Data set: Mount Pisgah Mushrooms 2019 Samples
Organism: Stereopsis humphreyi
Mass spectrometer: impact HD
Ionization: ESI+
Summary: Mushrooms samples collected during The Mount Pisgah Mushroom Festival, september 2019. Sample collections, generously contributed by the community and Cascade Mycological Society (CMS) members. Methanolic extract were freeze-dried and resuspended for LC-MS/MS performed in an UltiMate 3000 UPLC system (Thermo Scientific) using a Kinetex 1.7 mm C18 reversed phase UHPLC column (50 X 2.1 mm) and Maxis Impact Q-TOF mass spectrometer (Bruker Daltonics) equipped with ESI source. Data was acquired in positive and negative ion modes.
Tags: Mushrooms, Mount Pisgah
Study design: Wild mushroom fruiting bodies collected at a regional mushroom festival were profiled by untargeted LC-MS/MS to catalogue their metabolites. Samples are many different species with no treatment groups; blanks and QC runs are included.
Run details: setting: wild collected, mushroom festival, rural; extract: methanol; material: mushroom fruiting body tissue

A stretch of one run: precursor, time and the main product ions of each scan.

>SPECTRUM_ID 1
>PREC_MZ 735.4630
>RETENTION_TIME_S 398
mz | norm. int.
301.2048 | 100
735.4597 | 49
637.4803 | 36
357.2332 | 33
473.2250 | 30
302.2073 | 29
638.4877 | 19
573.4829 | 19
179.1214 | 18
177.1060 | 15
337.2654 | 13
319.2152 | 12
733.4886 | 11
455.2133 | 11
303.2180 | 11
617.4562 | 10
273.2095 | 10
574.4915 | 10
203.1233 | 9
474.2299 | 9
175.1270 | 9
732.4982 | 9
283.1924 | 8
135.0543 | 8
173.1105 | 8
655.4935 | 7
358.2375 | 7
95.0541 | 7
475.2385 | 6
154.9868 | 6
375.2432 | 5
321.2289 | 5
656.4891 | 5
135.0892 | 5
304.2269 | 5
205.1402 | 5

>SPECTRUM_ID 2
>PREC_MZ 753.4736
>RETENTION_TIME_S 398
mz | norm. int.
655.4945 | 100
319.2149 | 60
656.4979 | 42
753.4716 | 24
337.2275 | 12
657.5046 | 11
320.2189 | 11
653.4798 | 8
652.4640 | 7
599.4998 | 6
277.2039 | 5
393.2557 | 5
751.4626 | 4
491.2342 | 4
673.5206 | 4
291.2208 | 3
751.5339 | 3
338.2311 | 3
184.0533 | 3
750.4566 | 3
654.4734 | 2
321.2244 | 2
595.4641 | 2
394.2623 | 2
473.2285 | 2
693.4528 | 2
750.5147 | 2
635.4641 | 2
278.2077 | 2
263.2260 | 2
163.9850 | 2
301.2004 | 2
165.1037 | 2
133.0737 | 2
613.4823 | 1
467.3706 | 1

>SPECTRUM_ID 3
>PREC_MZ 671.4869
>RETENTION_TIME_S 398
mz | norm. int.
671.4852 | 100
669.4686 | 45
341.1979 | 28
373.2274 | 15
668.4617 | 12
319.2130 | 11
653.4749 | 9
317.1959 | 7
654.4821 | 7
342.1998 | 5
374.2298 | 5
575.4976 | 4
391.2334 | 3
349.2216 | 3
655.4885 | 3
133.0587 | 3
149.1089 | 3
343.2087 | 2
301.2047 | 2
121.0774 | 2
337.2227 | 2
313.2685 | 2
350.2294 | 2
351.2375 | 2
320.2198 | 2
337.2633 | 2
263.2242 | 2
307.1379 | 2
95.0549 | 2
333.2340 | 2
642.4222 | 2
163.1228 | 2
637.4467 | 2
321.2379 | 2
308.1413 | 2
359.2157 | 2

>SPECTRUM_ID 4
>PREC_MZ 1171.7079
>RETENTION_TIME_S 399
mz | norm. int.
1171.7114 | 100
770.4360 | 4
769.4430 | 4
1025.6038 | 4
897.5397 | 4
1026.6459 | 3
553.3342 | 3
681.4229 | 3
1169.6975 | 3
898.5374 | 2
641.3535 | 2
736.4658 | 2
1168.6775 | 2
735.4565 | 2
757.4332 | 2
240.1556 | 2
345.1758 | 2
815.4619 | 2
637.4838 | 2
677.4927 | 1
495.2567 | 1
301.1991 | 1
771.4327 | 1
368.2106 | 1
425.2408 | 1
426.2477 | 1
1027.5885 | 1
599.5038 | 1
337.2692 | 1
461.2086 | 1
129.0643 | 1
403.2471 | 1

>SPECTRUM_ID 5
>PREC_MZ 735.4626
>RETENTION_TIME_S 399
mz | norm. int.
301.2036 | 100
735.4614 | 37
473.2243 | 33
637.4840 | 32
357.2329 | 26
302.2076 | 21
638.4860 | 18
179.1213 | 14
319.2155 | 13
177.1067 | 13
273.2071 | 12
455.2136 | 12
337.2639 | 11
303.2181 | 10
573.4852 | 9
375.2443 | 8
474.2297 | 8
203.1227 | 7
655.4918 | 6
574.4863 | 6
733.4731 | 6
358.2384 | 6
109.0718 | 5
639.4923 | 5
175.1263 | 5
172.9993 | 4
359.2460 | 4
205.1385 | 4
617.4520 | 4
173.1113 | 4
135.0549 | 4
575.5018 | 4
338.2664 | 4
133.0741 | 4
135.0911 | 3
119.0580 | 3

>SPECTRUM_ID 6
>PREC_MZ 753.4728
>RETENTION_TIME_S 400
mz | norm. int.
655.4936 | 100
319.2152 | 68
656.4969 | 48
320.2187 | 15
337.2270 | 13
657.5019 | 12
753.4761 | 12
277.2027 | 7
491.2360 | 5
291.2187 | 5
653.4720 | 5
599.5042 | 4
393.2536 | 4
338.2303 | 4
673.5025 | 4
652.4617 | 4
573.4870 | 3
751.4515 | 2
321.2251 | 2
235.1536 | 2
654.4822 | 2
263.2241 | 2
277.1646 | 2
473.2265 | 2
595.4734 | 2
751.4952 | 2
751.5435 | 2
278.2078 | 2
674.5100 | 1
658.5040 | 1
375.2463 | 1
492.2350 | 1
750.4407 | 1
184.0534 | 1
600.5151 | 1
123.0889 | 1

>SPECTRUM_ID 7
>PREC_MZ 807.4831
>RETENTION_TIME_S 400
mz | norm. int.
659.4665 | 100
757.4454 | 62
660.4686 | 48
758.4469 | 31
677.4772 | 25
661.4716 | 12
678.4833 | 12
637.4847 | 9
759.4512 | 8
357.2379 | 8
184.0507 | 7
805.5637 | 6
638.4899 | 6
120.9385 | 5
775.4555 | 5
337.2651 | 5
301.2024 | 4
207.9794 | 4
711.4902 | 4
679.4856 | 3
175.1264 | 3
513.3523 | 3
776.4585 | 3
691.5067 | 3
804.5627 | 3
805.5012 | 3
439.2148 | 3
427.2715 | 3
611.3312 | 3
495.2094 | 3
597.4148 | 2
339.2241 | 2
497.3620 | 2
173.1105 | 2
692.4891 | 2
155.0849 | 2

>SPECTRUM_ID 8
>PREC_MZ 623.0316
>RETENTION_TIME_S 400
mz | norm. int.
620.4099 | 100
623.0329 | 95
540.0040 | 73
620.9125 | 66
621.4146 | 34
477.9859 | 33
558.0152 | 21
475.9897 | 18
393.9627 | 15
455.9828 | 13
413.9703 | 11
331.9465 | 11
415.9647 | 10
541.0048 | 8
351.9494 | 7
289.9320 | 4
274.9206 | 4
290.9155 | 4
395.9598 | 4

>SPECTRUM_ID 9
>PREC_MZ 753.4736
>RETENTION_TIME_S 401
mz | norm. int.
655.4940 | 100
319.2153 | 80
656.4969 | 53
320.2194 | 17
337.2270 | 16
753.4694 | 14
657.5005 | 11
277.2032 | 8
491.2361 | 6
291.2195 | 6
393.2574 | 5
599.4977 | 4
673.5050 | 4
338.2318 | 3
321.2254 | 3
337.2625 | 3
473.2263 | 2
263.2246 | 2
674.5058 | 2
652.4668 | 2
653.4698 | 2
277.1671 | 2
492.2406 | 2
278.2060 | 2
658.5115 | 2
573.4797 | 2
394.2601 | 2
600.5042 | 2
95.0547 | 1
292.2212 | 1
149.1080 | 1
109.0721 | 1
751.5159 | 1
751.4516 | 1
154.9856 | 1
615.5001 | 1

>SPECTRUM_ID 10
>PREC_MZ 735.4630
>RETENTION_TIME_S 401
mz | norm. int.
301.2040 | 100
735.4616 | 38
637.4824 | 36
473.2257 | 28
357.2314 | 26
302.2067 | 21
638.4885 | 15
273.2079 | 13
319.2157 | 12
303.2174 | 11
455.2097 | 10
573.4858 | 10
617.4554 | 9
177.1049 | 9
205.1408 | 9
179.1214 | 8
733.4755 | 8
474.2316 | 8
337.2643 | 8
375.2448 | 7
618.4553 | 7
358.2354 | 7
655.4918 | 7
715.4336 | 7
154.9868 | 6
175.1280 | 6
574.4866 | 6
95.0549 | 5
639.4943 | 5
635.4681 | 5
339.2213 | 4
732.5074 | 4
575.5027 | 4
203.1231 | 4
133.0755 | 4
576.5071 | 4

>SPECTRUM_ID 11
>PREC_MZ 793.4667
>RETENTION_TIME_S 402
mz | norm. int.
677.4764 | 100
678.4799 | 40
775.4552 | 33
184.0522 | 30
776.4587 | 19
679.4874 | 11
655.4933 | 9
319.2161 | 6
513.3511 | 4
777.4644 | 4
791.5837 | 4
695.4821 | 4
359.2108 | 3
791.5066 | 3
514.3553 | 2
696.4869 | 2
656.4977 | 2
207.9794 | 2
573.4799 | 2
790.5681 | 2
185.0544 | 2
277.2010 | 2
491.3766 | 2
611.3293 | 2
793.4764 | 2
680.4925 | 2
337.2283 | 1
791.4487 | 1
320.2190 | 1
513.2178 | 1
693.4449 | 1
399.2433 | 1
361.2157 | 1
107.0582 | 1
495.2149 | 1
317.1969 | 1

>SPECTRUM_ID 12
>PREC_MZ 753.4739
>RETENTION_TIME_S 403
mz | norm. int.
655.4944 | 100
319.2152 | 80
656.4977 | 41
753.4747 | 17
320.2199 | 16
337.2270 | 14
277.2015 | 11
657.5031 | 9
599.5029 | 7
491.2362 | 5
291.2186 | 5
673.5058 | 4
321.2264 | 4
653.4739 | 4
338.2301 | 4
652.4636 | 3
393.2549 | 3
600.5004 | 2
615.4942 | 2
674.5120 | 2
263.2229 | 2
301.2018 | 2
473.2257 | 2
573.4825 | 2
658.5011 | 2
750.4423 | 2
492.2381 | 2
751.5101 | 2
751.4573 | 2
576.4977 | 2
123.0906 | 2
375.2437 | 2
95.0547 | 2
109.0723 | 2
654.4910 | 2
278.2046 | 1

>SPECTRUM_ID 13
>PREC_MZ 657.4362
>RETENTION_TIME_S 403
mz | norm. int.
657.4354 | 100
321.1570 | 14
639.4600 | 10
640.4645 | 6
220.1509 | 5
359.2080 | 4
377.1862 | 4
319.2141 | 3
322.1584 | 3
290.1359 | 3
655.4531 | 3
655.4012 | 2
341.1969 | 2
378.1901 | 1
337.2235 | 1
249.1285 | 1
303.1450 | 1
641.4710 | 1
360.2144 | 1
147.0169 | 1
221.1550 | 1
321.2298 | 1
277.1973 | 1
342.2011 | 1
655.5937 | 1
637.4503 | 1
320.2210 | 1
225.0545 | 1
289.1346 | 1
291.1379 | 1
335.2151 | 1
133.0601 | 1
151.0898 | 1
195.0778 | 1
337.2603 | 1
355.1931 | 1

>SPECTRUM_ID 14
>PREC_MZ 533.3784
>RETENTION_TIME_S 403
mz | norm. int.
533.3721 | 100
531.3765 | 16
177.0339 | 11
365.0961 | 10
282.2651 | 9
195.0786 | 8
251.1141 | 8
123.0170 | 8
109.0721 | 8
531.2989 | 7
123.0908 | 7
213.0686 | 7
151.0501 | 7
231.1274 | 6
120.9393 | 6
147.0529 | 6
189.0947 | 6
517.3303 | 6
281.2849 | 6
472.3777 | 6
89.0119 | 5
202.1058 | 5
530.4124 | 5
145.0053 | 5
267.2617 | 5

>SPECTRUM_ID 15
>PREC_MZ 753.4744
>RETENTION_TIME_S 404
mz | norm. int.
655.4914 | 100
319.2151 | 61
656.4967 | 41
753.4722 | 16
599.5031 | 14
337.2290 | 14
320.2188 | 12
657.5025 | 11
653.4729 | 9
615.4963 | 8
277.2009 | 7
573.4829 | 7
751.4656 | 7
184.0515 | 6
652.4651 | 6
337.2607 | 6
291.2182 | 5
95.0562 | 5
321.2245 | 5
600.5042 | 4
750.5078 | 4
673.5031 | 4
491.2381 | 4
263.2208 | 4
473.2277 | 4
393.2570 | 3
301.2087 | 3
654.4784 | 3
261.2075 | 3
611.4672 | 3
276.2536 | 3
81.0375 | 3
121.0743 | 3
161.1091 | 3
123.0901 | 3
304.2494 | 3

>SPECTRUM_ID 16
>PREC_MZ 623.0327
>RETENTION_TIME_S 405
mz | norm. int.
623.0317 | 100
540.0020 | 85
477.9854 | 30
558.0135 | 20
475.9919 | 18
393.9614 | 17
455.9828 | 11
413.9690 | 10
415.9648 | 10
621.4590 | 9
331.9398 | 8
457.9781 | 7
541.0035 | 7
351.9513 | 7
620.4539 | 5
620.4890 | 5
478.9862 | 4

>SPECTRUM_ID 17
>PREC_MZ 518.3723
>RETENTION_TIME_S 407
mz | norm. int.
361.1835 | 100
417.2484 | 57
362.1867 | 26
473.3136 | 26
305.1175 | 25
418.2518 | 15
474.3192 | 9
306.1212 | 5
249.0501 | 4
363.1901 | 4
184.0522 | 2
419.2501 | 2
515.3629 | 2
475.3213 | 2
142.9237 | 1

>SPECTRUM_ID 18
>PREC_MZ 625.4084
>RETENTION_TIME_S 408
mz | norm. int.
622.0287 | 100
623.0325 | 24
625.4085 | 16
540.0034 | 11
623.4848 | 7
558.0142 | 5
477.9832 | 3
475.9889 | 3
289.1299 | 2
455.9837 | 2
541.0059 | 2
393.9625 | 2
413.9721 | 2
415.9691 | 2
622.3986 | 2
331.9413 | 1
623.4188 | 1

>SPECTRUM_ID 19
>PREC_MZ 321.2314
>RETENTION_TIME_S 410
mz | norm. int.
179.1217 | 100
123.0531 | 29
321.2326 | 18
265.1648 | 16
180.1245 | 11
135.0542 | 10
109.0347 | 6
95.0551 | 5
266.1682 | 4
177.1049 | 3
137.0695 | 2
145.0773 | 2
319.2176 | 2
165.1048 | 2
105.0409 | 2
247.1556 | 2
136.0625 | 2
109.0717 | 2
303.2191 | 2
124.0583 | 2
193.1423 | 2
319.1627 | 2
205.1367 | 2
175.1263 | 2
135.0900 | 2
93.0395 | 2
122.0447 | 2
151.0888 | 1
149.0713 | 1
83.0537 | 1
143.0627 | 1
79.0214 | 1
121.0727 | 1
69.0372 | 1
123.0910 | 1
81.0386 | 1

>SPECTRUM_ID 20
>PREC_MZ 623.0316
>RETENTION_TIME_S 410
mz | norm. int.
623.0327 | 100
540.0034 | 87
477.9854 | 34
558.0139 | 32
475.9881 | 21
393.9622 | 17
621.4700 | 15
413.9706 | 13
455.9835 | 12
621.4220 | 11
415.9630 | 11
541.0064 | 10
457.9801 | 8
373.9586 | 8
351.9491 | 8
331.9427 | 7
269.9217 | 7
329.9472 | 6
292.9112 | 5
287.9358 | 5
317.1986 | 5

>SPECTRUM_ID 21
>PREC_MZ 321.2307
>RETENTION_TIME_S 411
mz | norm. int.
179.1212 | 100
123.0532 | 39
321.2322 | 35
265.1662 | 30
135.0536 | 11
109.0350 | 9
180.1249 | 6
147.0938 | 5
266.1720 | 5
121.0727 | 4
119.0561 | 4
137.0704 | 4
124.0577 | 4
159.0957 | 3
88.0440 | 3
107.0579 | 3
319.1547 | 3
149.0709 | 3
93.0398 | 3
275.2203 | 3
163.1243 | 3
303.2193 | 3
319.2134 | 2
123.0889 | 2
122.0477 | 2
166.1104 | 2
165.1042 | 2
279.1773 | 2
167.1221 | 2
135.0891 | 2
69.0352 | 2
248.1529 | 2
279.0805 | 2

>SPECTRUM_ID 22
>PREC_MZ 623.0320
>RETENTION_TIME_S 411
mz | norm. int.
623.0309 | 100
540.0044 | 82
558.0125 | 25
477.9862 | 22
393.9619 | 17
475.9846 | 15
455.9781 | 15
415.9656 | 15
413.9696 | 13
331.9419 | 12
621.4668 | 9
541.0015 | 8
351.9475 | 8
621.4232 | 6
329.9500 | 4
457.9746 | 4
353.9462 | 4
395.9578 | 4

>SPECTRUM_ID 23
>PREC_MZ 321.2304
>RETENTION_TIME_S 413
mz | norm. int.
179.1218 | 100
123.0534 | 42
321.2298 | 32
265.1650 | 28
109.0362 | 11
180.1243 | 11
135.0549 | 11
266.1708 | 7
161.1088 | 5
136.0619 | 4
149.0731 | 4
261.2019 | 4
319.2133 | 4
193.1408 | 4
165.1017 | 4
161.0746 | 3
137.0699 | 3
177.1078 | 3
124.0598 | 3
107.0551 | 3
138.0731 | 3
139.0849 | 3
319.1600 | 3
210.8962 | 2
279.0770 | 2

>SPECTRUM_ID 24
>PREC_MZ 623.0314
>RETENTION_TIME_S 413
mz | norm. int.
623.0303 | 100
540.0038 | 78
558.0126 | 30
477.9846 | 26
475.9880 | 19
455.9824 | 15
393.9638 | 12
541.0025 | 12
413.9699 | 10
415.9684 | 8
351.9474 | 7
331.9437 | 6
621.4517 | 6
289.9324 | 5
291.9264 | 4
317.1972 | 4
353.9483 | 4
395.9579 | 4
621.3895 | 4

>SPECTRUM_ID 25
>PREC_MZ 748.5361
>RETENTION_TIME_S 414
mz | norm. int.
748.5364 | 100
635.4691 | 2
565.3863 | 2
663.3605 | 1
597.4849 | 1
653.4763 | 1
655.4943 | 1
619.4700 | 1
318.2275 | 1
745.5033 | 1
598.4940 | 1
120.9381 | 1
496.3185 | 1
651.4573 | 1
733.4344 | 1
181.1006 | 1
613.4815 | 1
717.4440 | 1

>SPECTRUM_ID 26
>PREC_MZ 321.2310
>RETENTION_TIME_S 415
mz | norm. int.
179.1215 | 100
123.0534 | 42
321.2308 | 32
265.1635 | 21
180.1250 | 14
135.0533 | 11
109.0364 | 9
319.2113 | 7
137.0705 | 6
119.0581 | 6
303.2203 | 6
319.1580 | 5
91.0232 | 5
145.0771 | 5
124.0577 | 5
201.0305 | 4
233.1336 | 4
135.0900 | 4
163.0870 | 4
247.1535 | 4
167.1196 | 3
177.1043 | 3

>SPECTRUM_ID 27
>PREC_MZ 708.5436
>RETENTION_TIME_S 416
mz | norm. int.
276.2547 | 100
252.2164 | 41
528.4758 | 29
510.4622 | 29
277.2578 | 27
348.2804 | 16
705.5290 | 16
511.4688 | 15
294.2657 | 14
259.2279 | 14
482.4693 | 13
530.4890 | 12
708.5416 | 12
529.4789 | 11
366.2906 | 11
706.5306 | 11
498.4609 | 9
512.4781 | 9
318.2683 | 7
253.2205 | 7
483.4700 | 6
546.4865 | 6
531.4937 | 6
235.1885 | 5
513.4808 | 4
357.0568 | 4
499.4631 | 4
330.2691 | 4
349.2863 | 3
613.4809 | 3
123.0895 | 3
278.2616 | 3
95.0538 | 3
495.2561 | 3
147.0918 | 3
337.2608 | 3

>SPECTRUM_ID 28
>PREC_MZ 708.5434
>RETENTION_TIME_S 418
mz | norm. int.
276.2545 | 100
252.2169 | 34
510.4644 | 32
528.4762 | 25
277.2575 | 22
348.2786 | 17
259.2265 | 17
705.5301 | 16
511.4663 | 13
482.4692 | 12
498.4661 | 11
529.4788 | 11
294.2665 | 11
708.5427 | 9
530.4902 | 9
551.3270 | 8
253.2196 | 8
366.2939 | 7
706.5330 | 7
495.2684 | 7
546.4822 | 6
512.4761 | 6
607.3898 | 6
613.4849 | 6
483.4705 | 6
318.2666 | 5
147.0915 | 5
349.2839 | 5
161.1108 | 4
277.2034 | 4
531.4951 | 4
319.2142 | 4
663.4565 | 4
499.4667 | 4
235.1888 | 4
695.4793 | 4

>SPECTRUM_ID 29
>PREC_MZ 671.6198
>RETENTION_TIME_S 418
mz | norm. int.
669.4742 | 100
319.2164 | 74
393.2542 | 50
123.0884 | 25
337.2617 | 24
320.2145 | 23
337.2293 | 20
335.2048 | 19
575.5010 | 17
333.1949 | 16
399.3886 | 16
411.2683 | 16
571.4647 | 16
427.3018 | 15
668.4546 | 14
95.0543 | 14
122.0693 | 14
394.2563 | 14
317.2007 | 14
655.4942 | 13
135.0916 | 13
118.0590 | 12
109.0704 | 12
263.1511 | 11
321.2275 | 11
291.2191 | 10
165.1421 | 9
349.2246 | 9
341.1938 | 9
391.2353 | 9
121.0737 | 8
159.0905 | 8
189.1028 | 8
163.1247 | 8
336.2106 | 8
149.1086 | 8

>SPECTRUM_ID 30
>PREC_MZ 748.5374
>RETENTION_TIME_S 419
mz | norm. int.
748.5368 | 100
655.4966 | 2
653.4807 | 2
635.4685 | 2
319.2125 | 1
613.4814 | 1
597.4860 | 1
636.4684 | 1
745.5413 | 1
745.4732 | 1
321.2292 | 1
604.5353 | 1
496.3170 | 1
427.3092 | 1
123.0897 | 1
619.4587 | 1
524.3207 | 1
437.2008 | 1
746.5200 | 1
733.4473 | 1
654.4798 | 1
337.2589 | 1

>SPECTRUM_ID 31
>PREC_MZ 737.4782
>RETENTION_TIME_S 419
mz | norm. int.
303.2200 | 100
619.4702 | 95
717.4509 | 55
597.4867 | 45
620.4730 | 43
639.4977 | 40
475.2415 | 31
359.2473 | 30
637.4807 | 27
718.4489 | 27
737.4769 | 24
304.2243 | 24
640.5030 | 21
598.4901 | 17
120.9384 | 16
457.2293 | 14
735.4628 | 14
179.1222 | 13
638.4804 | 12
175.1257 | 11
301.2036 | 11
360.2495 | 10
321.2320 | 10
337.2641 | 9
172.9991 | 9
621.4849 | 9
476.2476 | 8
636.4729 | 8
263.2204 | 8
573.4473 | 7
719.4564 | 7
276.2562 | 7
377.2599 | 7
205.1411 | 6
641.5061 | 6
319.2175 | 6

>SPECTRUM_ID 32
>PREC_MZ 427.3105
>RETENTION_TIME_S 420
mz | norm. int.
427.3094 | 100
177.0664 | 6
95.0563 | 5
255.1095 | 5
101.0375 | 4
107.0542 | 3
184.8688 | 3
273.2120 | 3

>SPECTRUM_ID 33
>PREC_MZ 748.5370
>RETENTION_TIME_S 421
mz | norm. int.
748.5362 | 100
655.4945 | 6
319.2162 | 3
653.4767 | 3
656.4938 | 2
745.4870 | 2
635.4688 | 2
746.5373 | 2
745.5432 | 1
337.2303 | 1
109.0746 | 1
318.2289 | 1
301.2041 | 1
651.4634 | 1
235.1497 | 1
654.4750 | 1
604.5498 | 1
597.4793 | 1
613.4789 | 1
303.2215 | 1
439.2168 | 1
133.0748 | 1
746.4819 | 1
359.2523 | 1
496.3161 | 1
317.1999 | 1
636.4727 | 1
335.2179 | 1
649.4417 | 1
427.3142 | 1
663.3598 | 1
120.9395 | 1
265.2340 | 1
631.4882 | 1
107.0564 | 1
337.2616 | 1

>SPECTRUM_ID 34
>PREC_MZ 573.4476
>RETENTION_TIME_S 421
mz | norm. int.
573.4447 | 100
293.1971 | 25
319.2162 | 23
571.4327 | 22
291.1786 | 14
571.4739 | 11
317.1930 | 8
320.2117 | 7
137.0716 | 7
121.0726 | 6
570.4613 | 6
123.0165 | 5
237.0951 | 5
571.2968 | 5
289.1653 | 4
571.3324 | 4
171.0949 | 4
255.1047 | 4
131.0631 | 4
292.1783 | 4
321.2335 | 4
81.0372 | 4
109.0328 | 4
193.0666 | 4
209.0662 | 4
235.1181 | 4
123.0898 | 3
294.2010 | 3
467.3376 | 3
318.1969 | 3

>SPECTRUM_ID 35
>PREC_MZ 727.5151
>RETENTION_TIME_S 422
mz | norm. int.
727.5142 | 100
276.2550 | 30
252.2168 | 15
510.4639 | 11
709.5034 | 10
528.4744 | 10
546.4850 | 8
277.2576 | 8
341.1988 | 7
348.2810 | 7
529.4807 | 5
482.4697 | 5
259.2274 | 4
294.2656 | 4
627.4601 | 4
710.5079 | 4
530.4869 | 4
391.2357 | 4
511.4632 | 4
366.2913 | 4
708.5432 | 3
498.4617 | 3
597.4852 | 3
635.4681 | 3
235.1933 | 2
373.2272 | 2
121.0742 | 2
677.4778 | 2
685.4379 | 2
696.4839 | 2
359.2104 | 2
253.2195 | 2
725.4479 | 2
337.2626 | 2
330.2697 | 2
135.0900 | 2

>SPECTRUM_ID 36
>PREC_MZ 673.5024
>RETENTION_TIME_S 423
mz | norm. int.
673.5049 | 100
671.4859 | 32
670.4721 | 20
319.2141 | 14
393.2500 | 13
351.2401 | 6
394.2618 | 5
655.4888 | 5
639.4606 | 3
277.2030 | 3
337.2625 | 3
657.5068 | 3
575.5104 | 3
341.1897 | 3
335.2116 | 2
321.2354 | 2
320.2166 | 2
533.4536 | 2
391.2357 | 2
640.4730 | 2
303.2235 | 2
105.0434 | 2
338.2633 | 2
395.2538 | 2
247.1501 | 2
153.1038 | 2
573.4871 | 2
133.0775 | 2
135.0923 | 2
163.1250 | 2
339.2782 | 2
235.1498 | 1
576.5227 | 1
603.4510 | 1
85.0705 | 1
154.9922 | 1

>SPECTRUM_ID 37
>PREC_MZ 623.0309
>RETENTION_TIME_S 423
mz | norm. int.
623.0298 | 100
540.0038 | 95
477.9840 | 37
621.5071 | 35
393.9616 | 26
558.0146 | 23
475.9883 | 18
413.9698 | 13
331.9401 | 12
455.9825 | 12
415.9667 | 10
621.4059 | 9
541.0071 | 9
351.9488 | 9
319.2131 | 6
559.0181 | 6
457.9744 | 6
125.9644 | 5
353.9470 | 5
476.9969 | 5
329.9427 | 4

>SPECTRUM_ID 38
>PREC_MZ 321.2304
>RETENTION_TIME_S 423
mz | norm. int.
179.1213 | 100
123.0531 | 48
265.1637 | 39
321.2292 | 34
135.0559 | 19
180.1243 | 16
109.0351 | 10
319.1490 | 6
184.8732 | 5
121.0741 | 4
205.1387 | 4
319.2879 | 4
111.0532 | 4
235.1074 | 4
161.1104 | 4
303.2232 | 4
135.0819 | 4
187.1318 | 4

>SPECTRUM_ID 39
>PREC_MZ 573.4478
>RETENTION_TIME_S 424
mz | norm. int.
573.4468 | 100
319.2158 | 14
293.1966 | 9
571.4302 | 5
320.2213 | 4
181.0627 | 3
571.4819 | 2
177.1052 | 2
317.1961 | 2
167.1203 | 2
109.0717 | 2
123.0540 | 2
301.2047 | 1
211.0757 | 1
294.2051 | 1
122.0739 | 1
133.0757 | 1
570.4016 | 1
195.0789 | 1
123.0169 | 1
184.8684 | 1
571.3207 | 1
111.0519 | 1
135.0541 | 1
168.1253 | 1
197.0591 | 1
471.3579 | 1
209.0650 | 1
133.9929 | 1
325.1503 | 1
93.0367 | 1
423.2209 | 1
251.1140 | 1
271.0859 | 1
570.3150 | 1
283.1031 | 1

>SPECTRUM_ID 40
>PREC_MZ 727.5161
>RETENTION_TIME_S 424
mz | norm. int.
727.5153 | 100
276.2543 | 38
277.2557 | 12
252.2168 | 11
709.5004 | 11
528.4779 | 10
510.4620 | 10
341.1990 | 10
348.2846 | 7
530.4869 | 7
635.4664 | 7
546.4880 | 7
259.2293 | 6
294.2659 | 5
373.2247 | 5
482.4651 | 4
710.5081 | 4
511.4658 | 4
253.2209 | 4
529.4783 | 4
342.2002 | 4
366.2896 | 3
548.5021 | 3
695.4879 | 3
247.2259 | 3
708.5344 | 3
627.4590 | 3
447.2672 | 3
544.4857 | 3
597.4886 | 3
499.4700 | 3
374.2318 | 3
147.0912 | 3
498.4672 | 3
391.2381 | 3
272.2472 | 2
